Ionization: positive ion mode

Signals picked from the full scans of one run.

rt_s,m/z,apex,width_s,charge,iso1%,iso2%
838,160.981,6.3e0,5,-,-,-
838,101.967,5.8e0,5,-,-,-
838,795.549,1.2e1,8,-,-,-
839,141.984,3.3e1,3,-,-,-
839,158.964,2.1e1,12,-,-,-
839,244.892,1.0e1,3,-,-,-
839,102.128,1.0e1,4,-,-,-
839,158.959,2.0e1,7,-,-,-
839,114.017,6.1e0,4,-,-,-
839,111.842,5.1e0,3,-,-,-
839,791.598,5.1e0,3,-,-,-
840,293.882,8.1e0,5,-,-,-
840,422.373,1.5e1,3,-,-,-
841,145.952,3.0e1,3,-,-,-
841,137.963,1.4e1,4,-,-,-
841,113.965,1.3e1,12,-,-,-
841,156.998,8.2e0,8,-,-,-
842,614.485,1.5e1,4,-,-,-
842,117.962,1.1e1,4,-,-,-
842,485.106,5.1e0,4,-,-,-
842,435.243,9.1e0,3,-,-,-
842,465.394,5.1e0,5,-,-,-
843,443.333,1.7e1,3,-,-,-
843,482.409,9.1e0,3,-,-,-
843,161.979,5.1e0,5,-,-,-
843,141.962,3.0e1,4,-,-,-
843,245.885,2.1e1,3,-,-,-
843,468.442,4.1e0,4,-,-,-
844,112.518,3.9e1,26,-,-,-
844,483.276,2.0e1,3,-,-,-
844,101.507,1.5e1,7,-,-,-
844,417.233,1.4e1,4,-,-,-
844,163.989,6.1e0,4,-,-,-
844,102.124,5.8e0,4,-,-,-
844,505.256,3.1e1,4,-,-,-
844,284.912,2.6e1,5,-,-,-
844,537.185,1.2e1,4,-,-,-
844,467.263,1.1e1,3,-,-,-
845,279.236,2.9e1,3,-,-,-
845,114.078,4.1e0,4,-,-,-
